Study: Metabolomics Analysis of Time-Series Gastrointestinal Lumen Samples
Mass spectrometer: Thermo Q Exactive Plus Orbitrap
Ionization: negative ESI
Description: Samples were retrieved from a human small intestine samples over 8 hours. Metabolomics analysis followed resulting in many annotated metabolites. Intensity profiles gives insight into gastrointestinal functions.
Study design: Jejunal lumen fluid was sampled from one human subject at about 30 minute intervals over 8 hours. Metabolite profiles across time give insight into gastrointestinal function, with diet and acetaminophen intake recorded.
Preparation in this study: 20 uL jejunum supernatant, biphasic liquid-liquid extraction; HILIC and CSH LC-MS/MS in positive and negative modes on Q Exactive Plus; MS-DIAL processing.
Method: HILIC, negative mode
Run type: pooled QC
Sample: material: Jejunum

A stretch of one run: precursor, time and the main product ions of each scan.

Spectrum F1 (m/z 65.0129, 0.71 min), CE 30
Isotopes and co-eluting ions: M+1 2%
LOW [0-5%]	50.9887 57.8986 62.8901
TOP [60-100%]	65.0128

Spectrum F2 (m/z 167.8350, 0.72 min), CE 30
MID [5-25%]	167.8347
TOP [60-100%]	132.8661

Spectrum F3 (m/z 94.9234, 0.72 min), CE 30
MID [5-25%]	90.0406
TOP [60-100%]	76.9686 94.9233

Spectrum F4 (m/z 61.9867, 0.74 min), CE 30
TOP [60-100%]	61.9867

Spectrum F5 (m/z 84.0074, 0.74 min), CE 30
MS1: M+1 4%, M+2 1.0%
TOP [60-100%]	75.1384 79.5960

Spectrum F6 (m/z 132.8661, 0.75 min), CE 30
LOW [0-5%]	59.7389 63.7835 122.8712
TOP [60-100%]	132.8661

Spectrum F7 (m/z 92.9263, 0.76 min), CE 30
MID [5-25%]	71.9419 73.9204
TOP [60-100%]	92.9263

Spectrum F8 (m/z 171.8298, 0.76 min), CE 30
LOW [0-5%]	87.0665
HIGH [25-60%]	171.8298
TOP [60-100%]	134.8635 136.8610

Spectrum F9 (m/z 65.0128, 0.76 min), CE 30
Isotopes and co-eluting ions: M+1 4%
LOW [0-5%]	64.0051
TOP [60-100%]	65.0128

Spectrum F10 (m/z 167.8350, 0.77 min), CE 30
MID [5-25%]	167.8349
TOP [60-100%]	132.8661

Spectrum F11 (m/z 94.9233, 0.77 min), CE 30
MID [5-25%]	50.2853
HIGH [25-60%]	76.9684
TOP [60-100%]	94.9231

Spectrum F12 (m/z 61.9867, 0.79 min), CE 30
TOP [60-100%]	61.9867

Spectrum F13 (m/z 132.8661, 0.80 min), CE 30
LOW [0-5%]	68.0841 71.9791
TOP [60-100%]	132.8660

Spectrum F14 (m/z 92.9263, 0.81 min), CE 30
MID [5-25%]	54.3453 57.6605 58.8519 86.7887 88.2965
TOP [60-100%]	92.9262

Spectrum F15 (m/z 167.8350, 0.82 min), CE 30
MID [5-25%]	167.8350
TOP [60-100%]	132.8660

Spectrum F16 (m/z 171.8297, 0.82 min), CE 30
LOW [0-5%]	51.9249 66.0986 162.8312
HIGH [25-60%]	171.8297
TOP [60-100%]	134.8635 136.8611

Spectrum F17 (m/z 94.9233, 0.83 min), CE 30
MID [5-25%]	57.9460
HIGH [25-60%]	76.9684
TOP [60-100%]	94.9233

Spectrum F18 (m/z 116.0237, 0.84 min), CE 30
LOW [0-5%]	80.0204
MID [5-25%]	89.0126 99.9240
HIGH [25-60%]	65.0128
TOP [60-100%]	116.0236

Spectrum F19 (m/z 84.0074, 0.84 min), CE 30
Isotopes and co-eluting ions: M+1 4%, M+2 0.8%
TOP [60-100%]	52.4797 53.4057 75.1805

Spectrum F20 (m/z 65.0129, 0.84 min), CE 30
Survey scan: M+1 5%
LOW [0-5%]	64.0049 64.9518
TOP [60-100%]	65.0128

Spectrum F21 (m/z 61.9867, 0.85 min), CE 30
TOP [60-100%]	61.9867

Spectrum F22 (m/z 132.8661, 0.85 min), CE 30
LOW [0-5%]	52.8894 56.1039 84.3939
TOP [60-100%]	132.8660

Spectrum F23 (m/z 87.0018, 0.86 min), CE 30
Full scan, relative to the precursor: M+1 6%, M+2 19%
LOW [0-5%]	61.9604 64.9629 65.1152 79.3674
TOP [60-100%]	87.0017

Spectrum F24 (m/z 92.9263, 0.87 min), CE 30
MID [5-25%]	52.4947 59.3149 61.5267 71.7830
TOP [60-100%]	92.9264

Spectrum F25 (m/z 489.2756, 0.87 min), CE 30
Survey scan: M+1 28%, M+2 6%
LOW [0-5%]	489.2754
TOP [60-100%]	283.1089

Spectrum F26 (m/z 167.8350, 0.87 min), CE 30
MID [5-25%]	167.8351
TOP [60-100%]	132.8660

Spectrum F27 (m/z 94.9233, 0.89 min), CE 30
MID [5-25%]	58.0894 65.9043
HIGH [25-60%]	76.9683
TOP [60-100%]	94.9231

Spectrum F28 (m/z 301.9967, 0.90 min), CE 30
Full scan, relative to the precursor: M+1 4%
LOW [0-5%]	105.8853 145.0301 191.0656 206.9983 243.1778 283.7382
MID [5-25%]	222.0475
HIGH [25-60%]	111.9998
TOP [60-100%]	231.9935 301.9967

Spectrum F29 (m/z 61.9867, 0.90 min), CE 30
TOP [60-100%]	61.9867

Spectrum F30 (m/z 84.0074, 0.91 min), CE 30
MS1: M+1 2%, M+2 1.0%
TOP [60-100%]	65.8709 69.4038 81.5474

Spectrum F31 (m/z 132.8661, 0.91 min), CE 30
LOW [0-5%]	94.0620 108.8540
TOP [60-100%]	132.8660

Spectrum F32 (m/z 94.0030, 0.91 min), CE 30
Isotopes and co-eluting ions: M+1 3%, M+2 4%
MID [5-25%]	62.3905 62.4446 63.8244 64.0050 74.3266 76.3950
TOP [60-100%]	94.0029

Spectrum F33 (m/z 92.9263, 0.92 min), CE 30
MID [5-25%]	52.0337 78.0726
TOP [60-100%]	92.9265

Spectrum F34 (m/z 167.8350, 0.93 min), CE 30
MID [5-25%]	167.8351
TOP [60-100%]	132.8660

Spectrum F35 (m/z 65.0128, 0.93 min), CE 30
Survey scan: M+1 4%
LOW [0-5%]	64.0050
TOP [60-100%]	65.0128

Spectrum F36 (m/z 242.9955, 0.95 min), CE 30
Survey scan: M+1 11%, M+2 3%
HIGH [25-60%]	242.9955
TOP [60-100%]	163.0383

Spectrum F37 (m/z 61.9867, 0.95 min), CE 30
TOP [60-100%]	61.9867

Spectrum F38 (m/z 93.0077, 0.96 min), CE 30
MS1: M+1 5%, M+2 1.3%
LOW [0-5%]	64.0050
MID [5-25%]	65.9969
HIGH [25-60%]	65.0128
TOP [60-100%]	93.0077

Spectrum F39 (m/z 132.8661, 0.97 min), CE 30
LOW [0-5%]	66.8537 84.3713 84.7026 95.0654 97.5222 104.2825
TOP [60-100%]	132.8660

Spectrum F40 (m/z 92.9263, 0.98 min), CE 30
MID [5-25%]	55.0490 89.1081
HIGH [25-60%]	65.9969
TOP [60-100%]	65.0129 92.9260

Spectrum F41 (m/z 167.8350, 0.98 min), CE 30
MID [5-25%]	167.8349
TOP [60-100%]	132.8660

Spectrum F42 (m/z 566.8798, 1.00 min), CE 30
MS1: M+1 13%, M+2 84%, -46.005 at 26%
HIGH [25-60%]	51.1694 80.2196 111.8699 225.7958
TOP [60-100%]	200.6363

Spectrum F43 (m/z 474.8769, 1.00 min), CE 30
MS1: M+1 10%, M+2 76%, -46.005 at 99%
TOP [60-100%]	302.2041 392.3691

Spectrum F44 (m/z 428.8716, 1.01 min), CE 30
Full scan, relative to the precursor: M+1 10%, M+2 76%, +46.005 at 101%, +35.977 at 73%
HIGH [25-60%]	100.6134 116.4407 120.4833 121.0825 199.4139 304.2087
TOP [60-100%]	199.4321

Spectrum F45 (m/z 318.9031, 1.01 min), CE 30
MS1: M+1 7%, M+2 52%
TOP [60-100%]	93.7951 97.9002 100.4087 143.7108 228.1567

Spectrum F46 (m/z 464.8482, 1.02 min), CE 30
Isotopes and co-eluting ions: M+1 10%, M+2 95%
HIGH [25-60%]	61.1922 62.4341 69.5969 83.7084 144.6151 194.4451 208.4708 387.0584
TOP [60-100%]	198.8372 198.8569

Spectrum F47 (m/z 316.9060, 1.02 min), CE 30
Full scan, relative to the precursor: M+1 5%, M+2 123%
TOP [60-100%]	108.0355 187.9862 233.9210 253.9427 255.2858

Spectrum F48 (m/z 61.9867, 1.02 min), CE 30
TOP [60-100%]	61.9867

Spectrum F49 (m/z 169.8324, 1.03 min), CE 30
HIGH [25-60%]	132.8661 169.8323
TOP [60-100%]	134.8635

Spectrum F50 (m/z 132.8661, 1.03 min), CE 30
LOW [0-5%]	57.3143 62.3789 63.2567 90.2145
TOP [60-100%]	132.8661

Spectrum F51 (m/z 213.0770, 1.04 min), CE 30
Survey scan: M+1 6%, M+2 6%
LOW [0-5%]	63.9607 71.0846 79.9558 98.0476 157.0142 166.9781 195.1398 197.9901
MID [5-25%]	64.9687 133.0643 147.0993 149.1150
TOP [60-100%]	213.0767
